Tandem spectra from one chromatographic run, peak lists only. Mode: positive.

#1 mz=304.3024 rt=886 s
304.303|100%
187.145|12%
121.102|10%
190.148|10%
123.080|9%
199.048|9%
215.889|8%
300.790|8%
221.113|8%
149.100|8%
172.997|8%
245.883|8%
289.254|8%
115.964|7%
193.868|7%
237.909|7%
238.880|7%
241.879|7%
302.219|7%
164.115|7%
181.971|7%
203.884|7%
199.015|7%
177.125|7%
232.175|7%
235.885|7%
232.284|7%
147.990|6%

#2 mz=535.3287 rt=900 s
535.328|100%
318.801|20%
520.516|19%
126.038|17%
408.789|17%
301.215|14%
426.800|14%
510.024|14%
336.806|14%
228.113|13%
117.961|12%
397.794|12%
364.787|12%
471.801|12%
207.116|11%
199.062|11%
221.110|11%
299.202|11%
367.194|11%
176.128|11%
294.191|11%
326.835|11%
200.864|11%
265.164|11%
312.988|10%
327.842|10%
518.553|10%
387.111|10%

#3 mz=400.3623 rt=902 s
400.361|100%
284.262|21%
398.342|14%
385.337|11%
232.082|10%
172.137|10%
194.133|10%
143.023|9%
167.124|9%
265.209|9%
226.861|8%
360.227|8%
398.230|8%
221.939|8%
398.294|8%
382.359|7%
384.340|7%
355.245|7%
398.160|7%
121.890|7%
200.231|7%
233.082|7%
236.117|7%
189.015|7%
341.118|7%
199.077|7%
200.997|7%
341.060|7%

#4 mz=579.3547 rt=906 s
579.361|100%
321.318|13%
327.228|12%
184.895|11%
262.146|11%
97.032|10%
183.094|9%
314.073|9%
366.087|9%
190.908|9%
505.202|9%
199.091|9%
207.113|9%
341.217|9%
283.128|8%
302.009|8%
329.226|8%
536.283|8%
373.242|8%
378.273|8%
93.938|8%
172.990|8%
111.084|8%
343.225|8%
309.073|8%
404.311|8%
576.549|8%
315.187|7%

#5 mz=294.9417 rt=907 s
115.965|100%
117.961|91%
229.960|17%
119.958|17%
211.949|14%
133.978|11%
116.977|11%
199.113|11%
137.966|10%
252.981|10%
118.964|9%
212.158|8%
293.160|8%
214.938|8%
232.952|8%
281.158|8%
158.982|8%
126.974|7%
249.965|7%
186.225|7%
249.161|7%
155.996|7%
168.997|7%
125.964|6%
248.145|6%
237.160|6%
121.951|5%
135.927|5%

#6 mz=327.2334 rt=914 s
327.233|100%
325.220|39%
115.966|22%
210.888|20%
217.886|20%
233.905|20%
192.873|18%
212.885|18%
243.884|18%
246.879|18%
261.898|17%
215.890|15%
197.096|15%
107.088|15%
222.866|15%
258.883|14%
210.912|13%
324.805|13%
203.890|13%
126.994|12%
251.911|12%
167.826|12%
235.891|12%
312.184|12%
156.976|12%
220.873|12%
190.903|11%
131.092|11%

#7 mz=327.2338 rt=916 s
327.233|100%
233.904|30%
243.894|29%
238.879|24%
261.897|22%
210.883|21%
215.890|18%
98.963|18%
230.867|17%
231.876|17%
325.218|15%
311.082|13%
314.729|12%
118.985|12%
184.208|12%
115.970|11%
244.895|11%
138.835|11%
224.871|10%
243.177|10%
220.872|10%
230.889|10%
148.952|9%
192.880|9%
121.047|9%
207.053|9%
211.886|9%
235.893|9%

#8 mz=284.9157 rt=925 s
192.874|100%
210.888|75%
115.965|63%
215.891|61%
228.898|45%
217.887|42%
238.883|41%
233.903|39%
235.898|35%
202.871|35%
220.875|34%
222.867|33%
232.864|32%
256.893|28%
203.891|27%
211.884|26%
194.870|24%
225.889|23%
259.900|23%
212.888|21%
116.974|20%
118.972|20%
283.209|20%
98.964|18%
217.909|18%
203.860|18%
240.880|16%
251.919|16%

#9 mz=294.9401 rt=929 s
117.961|100%
115.966|48%
119.956|28%
133.974|23%
247.972|18%
229.957|17%
211.949|16%
118.963|10%
107.082|10%
187.965|10%
135.973|10%
158.964|9%
100.956|9%
161.127|9%
213.202|9%
256.258|9%
232.961|9%
249.958|9%
293.203|9%
98.960|8%
159.120|8%
251.048|8%
99.949|8%
126.970|8%
253.124|8%
231.958|8%
116.975|8%
236.173|8%

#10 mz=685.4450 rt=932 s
685.444|100%
682.477|10%
437.277|6%
597.383|6%
454.286|6%
683.404|6%
683.464|6%
619.466|6%
291.169|5%
294.895|5%
399.090|5%
323.121|5%
199.125|5%
551.247|5%
650.641|5%
369.133|4%
392.049|4%
519.221|4%
553.355|4%
132.966|4%
255.057|4%
563.382|4%
142.945|4%
453.207|4%
343.098|4%
158.965|4%
585.881|4%
380.268|4%

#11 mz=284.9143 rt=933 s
192.876|100%
210.887|93%
115.965|63%
215.890|60%
228.898|52%
233.903|47%
217.888|46%
194.872|28%
230.876|28%
243.884|28%
238.883|25%
232.869|25%
222.872|22%
204.867|22%
220.873|20%
185.882|19%
283.214|19%
231.885|18%
235.898|18%
117.961|18%
251.912|17%
174.869|17%
256.893|17%
205.884|16%
210.120|15%
202.871|15%
194.915|14%
240.877|14%

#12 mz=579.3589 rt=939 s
579.360|100%
283.079|12%
265.113|11%
314.711|11%
294.076|11%
246.836|10%
359.176|10%
559.505|10%
344.136|10%
292.966|10%
341.141|10%
190.901|9%
513.295|9%
255.060|9%
315.152|9%
160.120|8%
576.541|8%
404.960|8%
433.225|8%
217.039|8%
473.988|8%
431.283|8%
508.210|8%
345.144|8%
554.120|8%
394.153|7%
257.192|7%
415.285|7%

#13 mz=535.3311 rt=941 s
535.331|100%
444.808|15%
353.234|13%
168.123|12%
518.492|12%
492.316|12%
181.110|11%
421.171|11%
410.177|11%
170.962|10%
450.304|10%
489.814|10%
139.041|10%
291.815|10%
318.844|10%
371.160|10%
336.810|10%
362.170|10%
468.465|10%
516.506|10%
216.129|10%
326.851|10%
440.045|10%
130.972|9%
134.038|9%
307.085|9%
313.137|9%
363.794|9%

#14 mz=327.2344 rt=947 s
327.234|100%
220.873|21%
233.903|17%
210.886|15%
230.868|15%
243.889|15%
325.255|15%
236.893|14%
222.866|14%
215.894|14%
228.899|14%
325.221|13%
115.964|12%
251.915|12%
238.884|11%
116.972|11%
192.882|10%
258.890|10%
261.899|10%
240.883|10%
263.896|10%
256.889|9%
235.913|9%
253.912|8%
158.032|7%
214.086|7%
126.970|7%
213.162|7%

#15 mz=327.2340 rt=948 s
327.234|100%
215.892|32%
192.876|29%
325.221|20%
230.874|17%
235.901|17%
243.889|16%
115.966|16%
118.969|16%
233.908|16%
261.895|15%
217.890|14%
117.959|13%
228.896|12%
279.909|12%
185.878|11%
237.896|10%
232.867|10%
243.925|10%
256.890|10%
245.884|10%
238.880|9%
202.872|9%
212.879|9%
220.873|9%
114.976|9%
216.270|8%
240.880|8%

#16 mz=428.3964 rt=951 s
428.394|100%
293.215|9%
170.995|7%
204.067|7%
253.134|7%
269.015|7%
366.172|7%
232.176|7%
412.368|7%
167.014|7%
201.003|7%
306.041|6%
215.000|6%
274.148|6%
315.198|6%
198.993|6%
117.851|6%
183.116|6%
265.845|6%
426.381|6%
153.024|6%
237.100|6%
300.968|6%
257.068|6%
313.215|6%
292.120|6%
385.184|6%
156.981|5%

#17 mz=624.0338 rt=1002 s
622.029|100%
540.006|17%
477.987|7%
393.972|4%

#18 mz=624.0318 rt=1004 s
622.029|100%
540.006|14%
558.015|5%
477.989|5%

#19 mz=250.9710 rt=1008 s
115.959|100%
133.969|38%
113.963|11%
151.979|10%
201.861|9%
248.897|9%
152.946|8%
117.963|7%
118.924|7%
171.019|7%
189.125|7%
168.927|7%
116.964|6%
190.924|6%
99.986|6%
113.868|6%
184.123|6%
158.975|6%
184.925|6%
198.872|6%
207.987|6%
223.912|5%
135.974|5%
192.058|5%
97.992|5%
212.845|5%
126.981|5%
209.118|5%

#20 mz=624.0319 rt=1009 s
622.029|100%
540.005|14%
477.988|6%
558.015|6%
393.969|5%
475.993|4%

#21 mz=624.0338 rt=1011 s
622.029|100%
540.006|12%
477.989|6%

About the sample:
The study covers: Homo sapiens, Rattus norvegicus
MS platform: maXis
Preparation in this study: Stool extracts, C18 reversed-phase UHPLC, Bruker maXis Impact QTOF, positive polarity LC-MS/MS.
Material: stool
Method: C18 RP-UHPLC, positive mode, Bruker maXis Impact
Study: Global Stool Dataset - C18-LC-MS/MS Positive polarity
